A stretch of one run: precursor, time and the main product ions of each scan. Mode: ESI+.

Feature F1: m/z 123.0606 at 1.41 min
79.003 [141], 79.054 [114], 80.056 [999]
81.058 [137], 83.993 [74], 94.029 [107]
94.998 [101], 96.051 [218], 104.002 [248]
105.049 [84], 105.076 [104], 106.074 [64]
117.009 [64], 123.061 [956]

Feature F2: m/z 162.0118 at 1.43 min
79.004 [114], 84.049 [86], 94.993 [252]
97.001 [221], 98.072 [101], 98.994 [92]
103.983 [138], 104.005 [470], 105.996 [98]
106.969 [95], 114.007 [95], 117.012 [80]
124.978 [188], 132.014 [132], 133.984 [178]
142.990 [999], 143.990 [234], 152.954 [166]

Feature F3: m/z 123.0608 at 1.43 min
78.041 [249], 80.057 [669], 81.009 [72]
81.060 [255], 87.050 [106], 93.054 [56]
94.996 [118], 96.048 [90], 97.019 [72]
99.018 [100], 104.004 [174], 105.075 [72]
106.996 [100], 108.055 [72], 115.010 [62]
116.931 [106], 120.970 [50], 123.060 [999]

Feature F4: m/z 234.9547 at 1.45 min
84.961 [89], 85.038 [52], 145.022 [67]
156.979 [45], 165.015 [92], 170.966 [49]
172.124 [64], 174.987 [89], 181.953 [55]
186.939 [112], 198.931 [69], 201.924 [47]
201.947 [69], 203.944 [107], 204.945 [87]
214.932 [62], 228.972 [52], 234.954 [999]

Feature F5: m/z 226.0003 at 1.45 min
84.967 [154], 90.955 [115], 96.985 [105]
107.956 [98], 110.979 [118], 119.981 [160]
122.977 [108], 138.971 [141], 140.984 [151]
156.980 [246], 170.969 [314], 174.988 [999]
183.922 [118], 184.950 [167], 184.974 [485]
188.975 [147], 209.068 [105], 221.054 [121]

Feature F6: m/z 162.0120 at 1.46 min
79.007 [91], 84.055 [141], 84.967 [254]
103.015 [100], 104.001 [179], 105.009 [106]
110.983 [106], 114.003 [88], 115.964 [138]
118.017 [106], 128.993 [119], 133.985 [999]
134.124 [132], 134.142 [91], 142.002 [94]
142.972 [179], 142.990 [814], 151.997 [91]

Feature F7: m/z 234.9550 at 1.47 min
84.968 [73], 88.965 [60], 88.997 [106]
116.993 [58], 149.902 [73], 157.066 [69]
167.997 [60], 172.958 [62], 185.933 [108]
186.939 [79], 188.934 [108], 194.950 [75]
198.933 [320], 200.935 [98], 204.956 [146]
213.931 [121], 216.944 [92], 234.953 [999]

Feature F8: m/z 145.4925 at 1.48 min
84.966 [202], 91.049 [40], 91.061 [42]
97.000 [49], 100.118 [86], 100.951 [44]
102.976 [70], 104.003 [175], 113.008 [42]
115.974 [55], 118.073 [66], 124.983 [91]
133.986 [291], 134.056 [63], 134.949 [70]
136.959 [55], 142.990 [999], 143.990 [96]

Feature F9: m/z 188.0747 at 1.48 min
84.967 [999], 90.955 [202], 92.066 [146]
97.973 [268], 102.975 [195], 115.062 [202]
117.075 [247], 118.070 [651], 118.948 [359]
118.973 [136], 136.957 [338], 143.076 [244]
144.090 [136], 145.935 [223], 146.065 [355]
152.952 [198], 159.971 [191], 188.076 [216]

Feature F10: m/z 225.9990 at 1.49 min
84.967 [313], 114.975 [179], 117.974 [112]
122.974 [168], 131.975 [104], 138.998 [134]
160.967 [142], 163.946 [231], 170.968 [142]
172.964 [164], 173.090 [112], 173.979 [112]
174.988 [999], 175.862 [112], 184.969 [190]
188.978 [205], 202.980 [175], 209.007 [153]

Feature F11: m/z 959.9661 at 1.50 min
80.953 [160], 150.991 [165], 247.940 [145]
250.916 [179], 321.942 [170], 327.989 [184]
359.952 [209], 368.890 [160], 559.107 [141]
583.258 [175], 600.342 [179], 677.990 [267]
789.922 [170], 789.999 [218], 922.009 [917]
957.956 [238], 958.012 [218], 959.966 [999]

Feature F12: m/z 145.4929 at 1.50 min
84.967 [195], 85.970 [60], 87.961 [56]
90.954 [35], 91.062 [91], 94.998 [38]
96.999 [54], 97.014 [40], 98.003 [42]
99.050 [35], 104.958 [32], 117.062 [40]
125.972 [44], 133.985 [347], 134.152 [52]
134.170 [42], 142.991 [999], 143.991 [37]

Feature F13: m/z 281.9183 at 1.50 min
88.959 [129], 95.067 [87], 109.112 [85]
135.026 [80], 150.082 [171], 157.073 [77]
175.156 [82], 177.170 [80], 183.909 [102]
201.928 [80], 230.905 [109], 255.883 [94]
257.929 [92], 263.908 [999], 264.914 [85]
265.912 [89], 276.954 [82], 281.918 [94]

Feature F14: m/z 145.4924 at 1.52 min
84.966 [402], 86.106 [70], 91.059 [63]
98.068 [70], 102.977 [75], 104.003 [108]
105.001 [65], 106.969 [103], 115.979 [94]
124.945 [82], 124.978 [143], 128.956 [70]
133.986 [622], 134.179 [87], 134.947 [124]
135.157 [101], 142.989 [999], 143.981 [72]

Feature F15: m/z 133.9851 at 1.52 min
77.043 [54], 79.003 [144], 84.965 [118]
87.104 [90], 96.997 [76], 97.016 [118]
98.002 [104], 104.002 [248], 104.980 [76]
106.969 [139], 114.006 [87], 115.974 [132]
116.080 [90], 116.937 [210], 118.934 [50]
122.977 [61], 124.978 [213], 133.985 [999]

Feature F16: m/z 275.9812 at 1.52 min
84.967 [138], 158.935 [61], 164.032 [43]
170.970 [47], 183.027 [46], 183.916 [55]
188.980 [86], 198.933 [125], 201.928 [57]
214.922 [45], 214.954 [44], 216.938 [79]
221.919 [44], 234.955 [999], 236.954 [155]
252.968 [385], 253.967 [84], 254.962 [51]

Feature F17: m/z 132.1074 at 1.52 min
75.011 [53], 84.968 [999], 85.990 [76]
86.094 [113], 86.963 [66], 89.965 [63]
90.956 [69], 93.066 [121], 97.001 [182]
98.021 [66], 102.978 [409], 104.005 [393]
105.007 [71], 105.998 [84], 115.967 [87]
117.061 [82], 118.059 [92], 120.985 [47]

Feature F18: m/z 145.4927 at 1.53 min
78.990 [51], 84.967 [90], 85.975 [50]
97.001 [57], 100.120 [56], 102.976 [32]
104.003 [242], 105.001 [42], 106.974 [42]
107.935 [47], 115.934 [37], 115.975 [97]
116.940 [31], 118.072 [36], 124.980 [67]
133.986 [612], 142.991 [999], 143.989 [88]

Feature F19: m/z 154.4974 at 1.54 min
94.997 [33], 97.015 [93], 103.929 [48]
104.002 [332], 107.017 [52], 110.980 [58]
114.061 [48], 118.943 [33], 125.023 [48]
133.985 [756], 136.948 [64], 140.010 [48]
142.075 [54], 142.897 [68], 142.990 [999]
143.992 [77], 151.997 [66], 152.956 [66]

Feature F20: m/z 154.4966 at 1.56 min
81.051 [80], 86.011 [89], 99.007 [253]
104.005 [390], 108.968 [95], 110.003 [92]
112.104 [107], 112.996 [137], 113.008 [110]
122.000 [104], 124.978 [155], 133.986 [583]
134.946 [223], 135.948 [131], 140.996 [110]
142.990 [999], 151.994 [366], 152.959 [116]

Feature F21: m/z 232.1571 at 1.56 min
84.966 [334], 85.035 [999], 88.999 [125]
104.002 [173], 120.989 [228], 128.988 [129]
136.964 [147], 154.968 [125], 168.929 [162]
169.940 [191], 186.943 [158], 194.965 [176]
199.931 [195], 203.944 [841], 204.952 [330]
209.950 [140], 213.926 [187], 217.156 [125]

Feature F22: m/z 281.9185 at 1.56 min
120.089 [104], 136.078 [95], 143.020 [81]
169.906 [75], 174.062 [61], 185.931 [66]
188.931 [73], 190.954 [61], 193.954 [57]
203.942 [57], 204.950 [95], 208.945 [104]
237.876 [79], 245.901 [190], 263.909 [999]
264.913 [163], 276.925 [72], 281.920 [210]

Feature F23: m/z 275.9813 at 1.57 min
84.967 [156], 107.057 [58], 116.008 [61]
130.937 [82], 157.019 [71], 168.926 [63]
176.945 [66], 180.952 [88], 187.951 [76]
198.934 [113], 199.931 [60], 203.946 [90]
204.947 [104], 216.942 [145], 234.956 [999]
235.956 [132], 236.950 [147], 252.964 [240]

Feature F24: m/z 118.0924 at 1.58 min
76.938 [35], 76.989 [48], 81.988 [43]
85.978 [45], 92.956 [45], 94.997 [519]
97.002 [128], 99.026 [47], 104.002 [999]
105.007 [105], 107.004 [45], 113.007 [212]
115.006 [47], 118.093 [273]

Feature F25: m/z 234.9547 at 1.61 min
89.948 [69], 151.030 [71], 168.020 [67]
168.927 [111], 170.972 [103], 174.988 [140]
180.029 [82], 183.915 [113], 184.977 [75]
186.936 [84], 186.956 [71], 198.935 [205]
203.939 [115], 204.948 [226], 208.995 [75]
216.952 [103], 221.217 [69], 234.952 [999]

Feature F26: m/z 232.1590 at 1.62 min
84.966 [320], 85.036 [999], 101.002 [131]
125.016 [240], 133.013 [131], 136.959 [202]
164.973 [198], 174.992 [156], 186.943 [135]
188.975 [190], 201.924 [181], 203.004 [160]
203.942 [152], 204.948 [430], 212.922 [207]
213.926 [375], 216.947 [421], 224.920 [135]

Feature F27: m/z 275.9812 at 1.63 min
84.968 [247], 143.016 [102], 152.957 [159]
158.938 [119], 168.031 [128], 170.966 [105]
188.978 [99], 200.957 [133], 210.920 [119]
216.943 [264], 234.954 [999], 235.953 [230]
236.927 [125], 236.959 [173], 241.114 [97]
248.944 [114], 250.935 [105], 252.965 [383]

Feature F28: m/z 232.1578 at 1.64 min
84.966 [370], 85.035 [999], 85.090 [327]
90.955 [395], 116.074 [216], 128.007 [204]
162.991 [284], 166.011 [210], 168.930 [407]
184.945 [370], 185.935 [204], 198.941 [253]
200.952 [204], 201.930 [401], 203.946 [542]
204.947 [395], 212.935 [204], 212.972 [265]

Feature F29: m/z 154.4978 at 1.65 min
90.954 [54], 94.998 [126], 95.999 [51]
97.001 [76], 104.001 [270], 110.021 [62]
115.974 [49], 116.937 [84], 116.992 [70]
119.021 [49], 120.020 [64], 133.985 [426]
134.953 [103], 142.989 [999], 144.010 [72]
146.983 [72], 150.986 [64], 152.958 [132]

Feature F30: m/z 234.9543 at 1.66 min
90.957 [50], 91.057 [50], 98.999 [105]
119.016 [56], 136.928 [52], 137.060 [67]
167.930 [62], 169.934 [52], 172.994 [56]
174.984 [73], 183.887 [52], 186.945 [181]
203.941 [72], 204.953 [123], 206.944 [86]
213.931 [52], 216.948 [73], 234.955 [999]

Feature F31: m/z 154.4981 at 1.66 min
81.050 [66], 90.951 [62], 94.072 [62]
94.994 [78], 97.002 [199], 97.965 [81]
104.004 [157], 110.981 [64], 114.007 [62]
124.983 [74], 131.978 [62], 133.984 [251]
134.161 [69], 134.949 [81], 142.990 [999]
143.990 [95], 151.993 [64], 152.955 [216]

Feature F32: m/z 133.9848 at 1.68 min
87.000 [45], 92.997 [40], 94.999 [48]
97.014 [140], 97.053 [46], 97.968 [103]
101.028 [46], 104.004 [140], 104.999 [38]
106.970 [108], 107.005 [45], 113.007 [129]
115.974 [38], 116.938 [154], 117.017 [37]
124.980 [511], 126.979 [65], 133.985 [999]

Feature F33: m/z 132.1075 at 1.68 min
75.035 [34], 76.966 [55], 84.967 [999]
86.103 [321], 98.982 [37], 102.978 [103]
104.002 [91], 104.916 [34], 105.010 [52]
105.049 [36], 106.971 [132], 108.966 [46]
109.017 [55], 113.967 [52], 115.974 [68]
116.987 [66], 122.959 [41], 124.982 [134]

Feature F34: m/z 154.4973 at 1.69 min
74.983 [41], 88.991 [46], 95.022 [71]
97.003 [69], 104.002 [221], 108.048 [55]
113.007 [129], 117.012 [46], 118.929 [83]
124.979 [60], 128.989 [87], 133.957 [58]
133.986 [285], 135.946 [115], 136.939 [60]
137.040 [76], 142.989 [999], 152.961 [94]

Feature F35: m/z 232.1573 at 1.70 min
84.089 [266], 84.969 [236], 85.035 [999]
96.000 [207], 98.994 [211], 134.942 [198]
134.972 [194], 136.958 [232], 167.919 [299]
169.936 [603], 170.968 [274], 176.942 [181]
183.912 [215], 186.931 [232], 195.913 [190]
201.926 [295], 203.940 [223], 216.942 [257]

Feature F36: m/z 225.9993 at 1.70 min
84.970 [333], 97.975 [158], 118.951 [145]
122.971 [145], 134.946 [202], 135.001 [140]
138.966 [285], 148.948 [175], 156.980 [276]
162.943 [237], 165.020 [175], 166.963 [210]
174.990 [999], 184.974 [626], 185.928 [158]
193.001 [153], 193.947 [145], 207.050 [166]

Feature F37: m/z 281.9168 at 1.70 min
84.021 [72], 115.061 [74], 169.939 [84]
188.932 [106], 203.944 [111], 206.938 [84]
228.089 [81], 230.938 [170], 234.954 [153]
245.900 [330], 246.901 [94], 258.917 [99]
261.915 [84], 262.950 [74], 263.907 [999]
264.906 [232], 269.919 [126], 281.918 [291]

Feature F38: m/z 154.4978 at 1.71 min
81.053 [62], 94.999 [208], 97.002 [134]
99.008 [54], 104.001 [316], 106.969 [112]
110.080 [60], 112.986 [54], 130.070 [58]
133.986 [568], 134.164 [58], 134.946 [89]
135.950 [60], 136.000 [56], 137.035 [70]
137.860 [56], 142.990 [999], 152.956 [64]

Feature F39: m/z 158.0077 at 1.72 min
79.005 [112], 97.013 [96], 104.002 [160]
106.973 [48], 106.998 [76], 124.979 [92]
125.007 [64], 133.985 [623], 142.938 [31]
142.990 [999], 143.988 [170], 144.985 [44]
152.959 [41]

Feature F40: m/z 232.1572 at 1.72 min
74.939 [189], 84.968 [165], 85.036 [999]
90.953 [170], 98.981 [170], 100.976 [184]
123.024 [184], 130.082 [194], 137.091 [228]
161.965 [204], 168.928 [582], 201.924 [204]
203.942 [548], 204.949 [402], 212.924 [228]
213.927 [228], 216.943 [335], 232.158 [257]

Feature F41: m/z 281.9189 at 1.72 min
128.958 [64], 144.997 [75], 175.024 [67]
186.943 [90], 188.954 [69], 197.035 [77]
203.917 [64], 205.938 [69], 211.942 [88]
234.949 [122], 238.000 [64], 245.897 [107]
250.893 [64], 258.914 [71], 261.902 [95]
261.928 [71], 263.723 [82], 263.908 [999]

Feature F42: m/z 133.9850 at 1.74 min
74.981 [49], 77.009 [51], 79.005 [44]
85.993 [49], 93.024 [70], 94.997 [49]
97.002 [227], 97.967 [53], 104.003 [344]
105.003 [70], 106.969 [40], 108.000 [72]
110.979 [40], 113.006 [49], 116.936 [114]
123.014 [66], 124.979 [91], 133.985 [999]

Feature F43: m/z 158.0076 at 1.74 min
79.005 [62], 90.954 [59], 97.014 [212]
104.002 [204], 106.970 [46], 106.998 [72]
115.011 [40], 115.976 [56], 124.978 [134]
125.008 [88], 133.985 [724], 134.944 [56]
134.982 [43], 138.967 [40], 142.990 [999]
143.989 [90], 144.990 [61], 152.962 [49]

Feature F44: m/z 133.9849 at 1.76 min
78.980 [50], 78.995 [118], 84.965 [70]
86.968 [83], 87.965 [78], 88.961 [100]
94.997 [88], 97.002 [43], 97.016 [108]
104.002 [251], 106.969 [65], 115.973 [228]
116.939 [193], 116.985 [68], 123.021 [113]
124.978 [381], 132.148 [83], 133.986 [999]

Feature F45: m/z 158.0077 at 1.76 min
78.994 [49], 97.013 [68], 104.004 [90]
106.972 [51], 106.997 [78], 124.980 [112]
125.010 [52], 132.085 [32], 133.984 [334]
134.134 [36], 134.984 [53], 142.990 [999]
143.993 [32], 152.957 [39]

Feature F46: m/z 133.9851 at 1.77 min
88.960 [136], 88.991 [75], 90.955 [88]
97.014 [237], 106.969 [172], 109.032 [94]
115.968 [110], 116.940 [169], 116.956 [88]
116.990 [107], 118.067 [149], 118.842 [55]
118.954 [58], 123.013 [58], 124.980 [204]
125.012 [65], 133.985 [999]

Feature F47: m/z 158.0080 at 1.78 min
79.004 [84], 90.955 [50], 94.998 [66]
97.003 [118], 104.002 [126], 115.970 [37]
124.980 [83], 125.008 [57], 133.986 [530]
134.951 [35], 134.986 [49], 142.990 [999]
143.986 [81]

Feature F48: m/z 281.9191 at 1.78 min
84.056 [121], 118.924 [81], 132.965 [72]
164.991 [69], 203.944 [118], 204.957 [79]
212.983 [84], 223.937 [91], 227.888 [94]
230.934 [121], 231.096 [121], 234.949 [74]
245.904 [148], 255.889 [91], 261.911 [89]
263.907 [999], 264.908 [104], 281.918 [464]

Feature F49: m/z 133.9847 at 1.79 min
88.958 [148], 91.060 [91], 94.946 [125]
95.001 [182], 97.014 [254], 98.952 [76]
99.014 [144], 99.049 [53], 104.004 [231]
105.042 [57], 106.971 [117], 113.007 [110]
115.010 [68], 116.056 [110], 116.938 [174]
116.978 [68], 124.979 [382], 133.986 [999]

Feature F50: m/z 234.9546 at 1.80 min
98.064 [62], 127.969 [50], 145.020 [48]
169.934 [75], 170.946 [50], 174.954 [57]
174.989 [44], 185.043 [46], 186.943 [66]
186.985 [46], 198.930 [120], 201.970 [58]
203.942 [94], 204.952 [77], 213.925 [65]
216.944 [80], 230.933 [51], 234.954 [999]

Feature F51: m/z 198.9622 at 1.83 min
84.967 [579], 97.014 [72], 114.973 [59]
131.982 [66], 145.946 [76], 152.959 [108]
154.993 [59], 156.965 [222], 158.975 [152]
170.968 [298], 171.005 [59], 174.983 [999]
175.979 [112], 176.984 [359], 188.978 [235]
192.984 [224], 193.985 [82], 194.991 [108]

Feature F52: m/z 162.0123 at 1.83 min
84.105 [69], 84.967 [182], 94.998 [61]
97.004 [168], 98.002 [59], 104.005 [153]
105.997 [73], 112.997 [59], 122.067 [54]
123.011 [203], 133.986 [643], 134.984 [117]
137.987 [77], 142.990 [999], 143.952 [90]
144.009 [94], 146.981 [69], 152.956 [115]

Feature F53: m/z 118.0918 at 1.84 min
79.003 [31], 85.992 [50], 93.026 [40]
94.996 [160], 97.002 [70], 104.002 [999]
113.009 [154], 115.010 [75], 118.092 [286]

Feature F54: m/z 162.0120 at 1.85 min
78.991 [54], 84.968 [50], 85.993 [61]
90.953 [76], 97.009 [96], 100.951 [56]
102.978 [57], 104.002 [154], 117.008 [57]
124.985 [85], 133.045 [61], 133.984 [337]
134.135 [65], 142.989 [999], 143.992 [56]
146.087 [50], 146.987 [65], 151.989 [52]

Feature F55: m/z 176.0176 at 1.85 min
84.966 [999], 88.958 [324], 88.995 [170]
90.953 [250], 97.013 [709], 98.981 [204]
100.950 [176], 107.003 [454], 119.006 [187]
138.958 [221], 146.989 [199], 148.949 [182]
149.017 [199], 149.034 [187], 152.972 [187]
156.967 [920], 158.981 [289], 172.973 [341]

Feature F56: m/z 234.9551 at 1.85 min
119.009 [79], 124.995 [119], 137.021 [74]
155.962 [85], 167.923 [94], 168.931 [207]
169.928 [99], 170.926 [74], 183.917 [92]
186.942 [94], 188.945 [76], 198.931 [137]
203.941 [200], 204.947 [202], 214.933 [83]
216.948 [132], 232.886 [76], 234.957 [999]

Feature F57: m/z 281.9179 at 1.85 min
147.053 [67], 167.926 [65], 186.941 [83]
201.957 [94], 203.942 [128], 212.923 [65]
230.924 [101], 234.965 [65], 238.922 [121]
245.875 [88], 245.895 [184], 252.916 [74]
256.896 [76], 261.920 [77], 263.907 [999]
264.908 [155], 265.908 [108], 281.919 [218]

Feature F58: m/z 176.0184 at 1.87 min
84.967 [999], 88.958 [151], 96.997 [179]
97.012 [147], 98.987 [126], 107.001 [203]
125.007 [207], 126.978 [175], 134.947 [301]
135.978 [112], 138.957 [428], 144.974 [193]
149.020 [140], 156.963 [231], 158.975 [431]
166.016 [140], 170.967 [158], 171.029 [112]

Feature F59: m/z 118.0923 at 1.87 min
85.992 [61], 91.061 [72], 94.999 [370]
96.958 [58], 97.002 [233], 100.043 [75]
103.010 [72], 104.002 [999], 105.046 [84]
113.008 [300], 115.010 [68], 118.092 [179]

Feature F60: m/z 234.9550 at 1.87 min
99.000 [98], 108.079 [98], 112.024 [101]
140.987 [156], 162.886 [95], 168.961 [116]
170.969 [208], 172.062 [95], 174.905 [107]
174.989 [113], 186.941 [208], 198.095 [113]
198.937 [264], 201.920 [98], 203.943 [190]
204.952 [144], 221.066 [107], 234.955 [999]

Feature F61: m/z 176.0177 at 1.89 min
79.007 [157], 84.968 [999], 88.961 [106]
97.014 [244], 102.979 [266], 106.998 [135]
120.960 [108], 120.987 [106], 125.008 [177]
131.979 [91], 134.941 [160], 138.971 [182]
142.989 [101], 149.016 [118], 156.966 [376]
158.970 [162], 167.029 [143], 172.973 [138]

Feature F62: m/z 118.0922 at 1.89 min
76.987 [35], 78.993 [33], 85.993 [32]
86.967 [33], 86.992 [35], 90.955 [34]
94.999 [104], 97.000 [91], 104.003 [999]
104.125 [30], 105.000 [35], 113.012 [33]
115.014 [43], 118.093 [174]

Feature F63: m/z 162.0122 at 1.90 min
79.004 [118], 84.967 [327], 88.957 [139]
97.004 [223], 99.005 [122], 104.003 [515]
113.005 [317], 115.976 [223], 116.980 [125]
117.024 [164], 123.012 [247], 124.984 [313]
128.992 [237], 133.963 [122], 133.988 [529]
135.017 [122], 142.990 [999], 152.959 [296]

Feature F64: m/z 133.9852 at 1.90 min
76.989 [70], 77.013 [54], 79.001 [112]
86.963 [131], 88.998 [54], 90.955 [49]
104.002 [377], 104.908 [56], 105.003 [75]
106.971 [37], 115.974 [192], 116.014 [68]
116.936 [103], 122.030 [70], 123.017 [77]
124.980 [190], 125.010 [56], 133.984 [999]

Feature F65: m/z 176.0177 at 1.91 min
84.967 [999], 92.961 [104], 95.016 [178]
97.015 [272], 102.977 [326], 106.995 [182]
116.938 [101], 125.007 [141], 125.967 [165]
134.948 [259], 138.957 [168], 148.968 [151]
149.018 [128], 152.961 [188], 156.968 [609]
157.974 [256], 158.958 [128], 158.979 [145]

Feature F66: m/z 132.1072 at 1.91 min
74.929 [55], 84.088 [79], 84.967 [999]
85.991 [69], 86.103 [176], 86.997 [116]
87.062 [65], 88.959 [69], 92.953 [58]
95.000 [79], 96.997 [99], 99.011 [53]
102.976 [405], 104.004 [150], 106.003 [88]
108.968 [58], 113.005 [60], 120.989 [261]

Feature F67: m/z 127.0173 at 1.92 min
81.040 [40], 84.967 [999], 86.964 [38]
95.000 [37], 97.003 [42], 102.975 [190]
104.003 [148], 105.010 [45], 113.009 [42]
118.042 [36], 120.988 [59]

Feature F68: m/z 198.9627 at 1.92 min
84.966 [449], 102.974 [150], 116.935 [303]
125.006 [215], 138.970 [267], 152.957 [270]
156.969 [322], 158.978 [290], 159.975 [117]
169.921 [124], 170.970 [368], 174.980 [999]
175.990 [120], 176.984 [439], 180.950 [146]
188.979 [172], 192.991 [130], 194.997 [238]

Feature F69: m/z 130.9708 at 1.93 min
84.089 [119], 84.968 [999], 85.092 [57]
85.973 [60], 86.102 [241], 89.001 [50]
90.954 [60], 93.041 [57], 95.000 [142]
95.994 [73], 97.004 [60], 100.083 [46]
102.976 [204], 104.002 [126], 105.005 [131]
113.008 [64], 116.941 [60], 124.982 [48]

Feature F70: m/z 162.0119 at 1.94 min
84.967 [201], 93.030 [164], 97.001 [141]
104.002 [385], 106.970 [348], 107.995 [84]
108.029 [74], 110.983 [104], 117.985 [102]
118.950 [102], 122.071 [80], 125.980 [84]
127.977 [74], 133.986 [581], 134.120 [78]
142.990 [999], 146.988 [93], 152.958 [175]

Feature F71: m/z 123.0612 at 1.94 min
78.044 [79], 79.006 [134], 80.057 [999]
80.078 [142], 84.966 [103], 96.051 [154]
97.013 [253], 104.002 [190], 106.054 [51]
109.989 [91], 113.011 [142], 120.033 [115]
123.061 [849]

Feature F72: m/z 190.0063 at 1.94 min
84.967 [999], 102.977 [301], 105.075 [93]
110.977 [111], 116.938 [86], 118.075 [100]
120.987 [142], 134.946 [142], 140.983 [124]
143.081 [124], 152.009 [90], 158.063 [118]
160.913 [104], 162.022 [97], 163.034 [104]
165.037 [86], 168.933 [128], 170.962 [190]

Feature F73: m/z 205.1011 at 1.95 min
84.967 [203], 91.061 [158], 97.002 [103]
115.063 [139], 117.081 [144], 118.071 [999]
119.074 [153], 130.069 [212], 132.086 [106]
139.000 [92], 142.070 [196], 143.080 [293]
144.088 [340], 146.066 [920], 164.990 [110]
174.991 [135], 176.985 [122], 182.992 [94]

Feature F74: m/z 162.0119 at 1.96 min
79.007 [89], 84.966 [163], 90.953 [97]
93.026 [77], 96.989 [89], 97.002 [152]
104.002 [404], 105.962 [111], 106.968 [108]
118.949 [136], 119.950 [97], 123.006 [141]
133.985 [579], 142.990 [999], 143.995 [97]
150.007 [86], 151.996 [108], 152.961 [111]

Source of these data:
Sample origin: Mus musculus
Mass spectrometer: impact
Preparation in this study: Tissue homogenized in 50% methanol (aqueous) then 3:1 dichloromethane:methanol (organic); UHPLC C8 column, water/acetonitrile with 0.1% formic acid; Bruker Maxis Impact HD QTOF, positive mode, data-dependent MS/MS.
Sample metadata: extract: aqueous (50% methanol); time: 8 weeks post-infection; treatment: uninfected control; material: ear tissue, lesion-adjacent edge or matched edge
Project: Leishmania major ear infection Apr 2017
Keywords: cutaneous leishmaniasis, ear
